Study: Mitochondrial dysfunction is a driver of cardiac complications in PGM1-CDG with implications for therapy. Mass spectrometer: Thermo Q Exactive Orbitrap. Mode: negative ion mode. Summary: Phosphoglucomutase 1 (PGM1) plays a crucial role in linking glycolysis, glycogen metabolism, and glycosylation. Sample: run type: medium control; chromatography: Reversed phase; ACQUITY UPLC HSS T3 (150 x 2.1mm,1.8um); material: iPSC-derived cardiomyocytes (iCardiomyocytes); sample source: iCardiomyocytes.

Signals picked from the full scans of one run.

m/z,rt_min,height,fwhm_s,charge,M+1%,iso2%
212.071,34.41,4.1e5,10,-,-,-
212.071,34.43,4.2e5,6,-,-,-
130.944,34.45,1.2e7,22,-,-,-
254.371,34.45,2.6e6,42,-,-,-
316.978,34.46,6.4e5,17,-,-,-
166.996,34.46,4.5e5,18,-,-,-
96.970,34.47,6.0e5,33,-,-,-
113.022,34.48,6.4e6,29,-,-,-
169.048,34.48,4.7e6,30,1,6,-
99.006,34.48,1.8e6,25,-,-,-
204.971,34.48,1.1e6,9,-,-,-
169.012,34.48,9.6e5,22,-,-,-
176.976,34.48,5.9e5,11,-,-,-
145.062,34.48,5.6e5,13,-,-,-
190.991,34.48,3.7e5,12,-,-,-
178.973,34.48,3.6e5,15,-,-,-
185.043,34.49,1.3e6,20,1,9,-
240.122,34.49,6.5e5,18,-,-,-
195.025,34.49,6.1e5,16,-,-,-
134.047,34.49,5.0e5,68,-,-,-
209.041,34.49,4.4e5,13,-,-,-
207.023,34.49,4.0e5,11,-,-,-
267.046,34.49,3.7e5,20,-,-,-
127.001,34.50,1.1e7,14,-,-,-
141.014,34.50,5.6e5,8,-,-,-
171.028,34.50,4.4e5,19,-,-,-
183.027,34.50,4.2e5,22,-,-,-
116.929,34.51,6.1e6,31,-,-,-
166.994,34.51,7.1e5,11,-,-,-
181.009,34.52,4.4e6,16,1,4,-
254.371,34.52,2.4e6,34,-,-,-
218.986,34.52,8.6e5,11,-,-,-
157.012,34.52,6.3e5,27,-,-,-
87.045,34.53,1.3e7,5,-,-,-
235.017,34.54,1.5e6,10,-,-,-
246.981,34.54,1.5e6,10,1,6,-
221.002,34.54,7.5e5,9,-,-,-
275.010,34.54,6.7e5,8,-,-,-
260.994,34.54,4.3e5,7,-,-,-
232.965,34.54,4.1e5,9,-,-,-
286.973,34.55,4.8e5,7,-,-,-
112.986,34.56,7.2e5,20,-,-,-
116.973,34.56,4.9e5,21,-,-,-
155.033,34.56,4.7e5,30,-,-,-
279.007,34.56,4.2e5,10,-,-,-
303.004,34.57,2.2e6,8,1,7,-
248.997,34.57,1.7e6,9,1,5,-
317.020,34.57,1.5e6,7,1,7,-
249.033,34.57,6.8e5,10,-,-,-
288.989,34.57,6.0e5,8,-,-,-
291.043,34.57,5.0e5,10,-,-,-
263.012,34.58,7.8e6,14,1,7,-
251.051,34.58,2.0e6,19,-,-,-
330.999,34.58,1.8e6,12,1,9,-
443.013,34.58,7.6e5,9,-,-,-
373.046,34.58,5.4e5,9,-,-,-
361.009,34.58,4.7e5,8,-,-,-
328.984,34.58,4.5e5,9,-,-,-
276.991,34.59,4.3e5,18,-,-,-
277.028,34.60,2.7e6,12,-,-,-
385.007,34.60,9.0e5,9,-,-,-
128.005,34.60,4.0e5,32,-,-,-
130.944,34.61,8.6e6,2,-,-,-
345.014,34.61,7.2e6,6,1,9,2
141.014,34.61,1.1e6,6,-,-,-
413.003,34.61,9.5e5,12,-,-,-
359.030,34.61,9.3e5,12,1,11,-
583.023,34.61,7.7e5,10,1,15,-
403.021,34.61,7.5e5,12,-,-,-
501.019,34.61,5.7e5,10,-,-,-
665.025,34.61,5.0e5,10,-,-,-
471.009,34.62,4.5e5,12,-,-,-
87.045,34.64,1.2e7,6,-,-,-
127.001,34.64,9.7e6,8,-,-,-
291.007,34.64,4.8e6,18,1,8,2
373.010,34.64,3.4e6,18,-,-,-
427.019,34.64,3.3e6,13,1,13,-
209.004,34.64,2.8e6,28,-,-,-
485.024,34.64,1.9e6,12,1,13,-
333.054,34.64,1.3e6,15,1,13,-
415.057,34.64,9.3e5,14,1,16,-
441.034,34.64,5.2e5,10,-,-,-
225.024,34.64,4.6e5,19,-,-,-
455.013,34.65,1.8e6,17,1,16,-
567.028,34.65,1.8e6,12,1,17,-
509.022,34.65,1.1e6,12,1,17,-
649.030,34.65,1.1e6,13,1,17,-
731.032,34.65,7.7e5,12,1,21,-
497.061,34.65,6.9e5,12,-,-,-
591.025,34.65,5.6e5,11,-,-,-
553.012,34.65,4.5e5,13,1,18,-
579.064,34.65,4.0e5,12,-,-,-
358.994,34.65,3.6e5,19,-,-,-
715.038,34.67,1.2e6,14,1,21,-
127.997,34.67,4.6e5,25,-,-,-
469.029,34.68,9.3e6,15,1,14,3
551.033,34.68,3.8e6,14,1,16,3
633.036,34.68,1.9e6,14,1,20,6
797.039,34.68,5.1e5,12,-,-,-
813.034,34.68,4.8e5,12,1,25,-
619.020,34.69,5.7e5,14,-,-,-
701.022,34.69,4.4e5,14,1,21,-
537.017,34.70,9.9e5,16,1,19,-
388.029,34.71,1.9e6,17,1,17,-
87.045,34.72,1.1e7,10,-,-,-
142.020,34.72,7.4e6,8,-,-,-
345.014,34.76,3.4e6,4,-,-,-
119.035,34.78,2.3e6,6,-,-,-
212.072,34.82,8.1e5,2,-,-,-
116.929,34.85,3.7e6,23,-,-,-
119.035,34.85,2.7e6,8,-,-,-
116.921,34.85,2.1e6,3,-,-,-
87.045,34.86,9.7e6,2,-,-,-
127.001,34.86,7.3e6,3,-,-,-
142.020,34.87,5.7e6,12,-,-,-
127.001,34.88,6.6e6,3,-,-,-
320.996,34.88,5.4e5,14,-,-,-
141.020,34.90,7.5e5,7,1,15,-
130.944,34.93,7.4e6,6,-,-,-
156.013,34.95,2.6e6,108,-,-,-
480.985,34.96,3.9e5,24,-,-,-
236.971,34.97,1.9e6,7,-,-,-
447.035,34.97,7.0e5,10,1,19,13
481.983,34.97,5.0e5,30,-,-,-
87.045,34.98,8.5e6,3,-,-,-
283.028,34.98,3.2e6,14,1,5,14
365.031,34.98,1.3e6,12,1,11,13
399.979,34.98,6.7e5,67,1,11,-
115.921,34.99,1.4e7,2,-,-,-
130.944,35.01,6.5e6,4,-,-,-
202.026,35.01,1.5e6,18,1,18,-
269.013,35.01,4.1e5,15,-,-,-
127.001,35.02,4.0e6,13,-,-,-
201.025,35.03,1.2e7,18,1,7,15
156.991,35.03,1.5e6,39,-,-,-
141.020,35.05,4.5e5,7,-,-,-
187.010,35.08,7.7e5,18,-,-,-
398.981,35.08,6.2e5,49,1,8,37
396.981,35.11,4.0e5,28,-,-,-
381.009,35.12,6.0e5,23,-,-,-
189.008,35.15,4.1e5,29,-,-,-
345.996,35.17,6.6e5,25,-,-,-
158.939,35.18,5.0e6,13,-,-,-
299.005,35.18,2.5e6,31,1,8,-
314.978,35.18,1.9e6,28,-,-,-
303.986,35.18,6.5e5,27,-,-,-
331.980,35.18,3.8e5,29,-,-,-
119.035,35.19,2.9e6,18,-,-,-
235.998,35.19,2.3e6,23,1,7,-
239.949,35.19,3.7e5,21,-,-,-
115.921,35.24,7.9e6,4,-,-,-
220.996,35.24,4.1e5,36,-,-,-
263.993,35.25,7.7e6,26,-,-,-
207.967,35.25,2.8e6,28,1,5,-
250.981,35.25,3.8e5,23,-,-,-
221.983,35.26,4.7e6,26,1,6,2
189.980,35.26,6.5e5,31,-,-,-
103.920,35.28,5.5e5,25,-,-,-
233.979,35.29,1.2e6,29,-,-,-
231.978,35.29,8.6e5,29,1,8,-
264.997,35.29,5.4e5,26,-,-,-
189.957,35.29,4.4e5,25,-,-,-
115.921,35.30,8.4e6,2,-,-,-
87.045,35.30,7.2e6,11,-,-,-
249.978,35.30,5.6e6,28,1,3,2
230.980,35.30,1.3e6,27,-,-,-
202.987,35.30,1.2e6,39,1,6,-
218.960,35.30,9.8e5,28,1,6,-
235.963,35.30,7.2e5,26,-,-,-
201.958,35.30,5.6e5,37,-,-,-
261.998,35.30,5.4e5,24,-,-,-
390.964,35.30,4.9e5,23,1,14,91
119.035,35.31,3.0e6,18,-,-,-
291.988,35.31,1.7e6,29,-,-,-
254.371,35.38,1.2e6,47,-,-,-
393.962,35.39,7.2e5,56,1,10,-
158.939,35.44,5.1e6,36,-,-,-
87.045,35.48,6.0e6,11,-,-,-
115.921,35.64,1.1e7,16,-,-,-
116.929,35.64,4.8e6,28,-,-,-
130.944,35.64,4.6e6,5,-,-,-
87.045,35.65,5.6e6,5,-,-,-
115.921,35.70,1.2e7,26,-,-,-
87.045,35.72,5.1e6,6,-,-,-
235.978,35.81,7.6e5,2,-,-,-
116.929,35.82,4.8e6,4,-,-,-
130.944,35.82,4.6e6,19,-,-,-
119.035,35.83,3.0e6,12,-,-,-
87.045,35.85,5.0e6,14,-,-,-
119.035,35.92,2.7e6,3,-,-,-
116.929,35.94,4.6e6,3,-,-,-
235.979,35.94,6.6e5,2,-,-,-
235.979,35.98,6.9e5,2,1,7,-
116.929,36.00,4.9e6,6,-,-,-
119.035,36.00,2.7e6,6,-,-,-
235.979,36.07,6.5e5,3,-,-,-
87.045,36.10,4.7e6,4,-,-,-
130.944,36.10,4.5e6,5,-,-,-
119.035,36.10,3.1e6,5,-,-,-
115.921,36.13,1.0e7,21,-,-,-
119.035,36.14,2.8e6,3,-,-,-
254.371,36.19,8.0e5,24,-,-,-
119.035,36.23,2.9e6,8,-,-,-
130.944,36.27,4.0e6,8,-,-,-
119.035,36.39,2.9e6,4,-,-,-
116.929,36.40,5.8e6,7,-,-,-
115.921,36.44,7.4e6,4,-,-,-
236.971,36.47,8.0e6,5,-,-,-
119.035,36.53,3.2e6,7,-,-,-
87.045,36.54,3.3e6,7,-,-,-
130.944,36.56,3.6e6,3,-,-,-
115.921,36.64,8.0e6,2,-,-,-
254.371,36.65,7.4e5,11,-,-,-
158.939,36.69,2.7e6,7,-,-,-
130.944,36.72,3.7e6,8,-,-,-
119.035,36.72,3.7e6,13,-,-,-
116.929,36.78,6.7e6,17,-,-,-
158.939,36.79,2.5e6,6,-,-,-
254.371,36.79,7.0e5,6,-,-,-
116.929,36.81,6.2e6,4,-,-,-
116.929,36.86,5.6e6,3,-,-,-
254.371,36.86,6.6e5,4,-,-,-
115.921,36.90,9.4e6,5,-,-,-
116.929,36.90,7.2e6,5,-,-,-
119.035,36.92,3.0e6,10,-,-,-
116.929,36.96,6.4e6,4,-,-,-
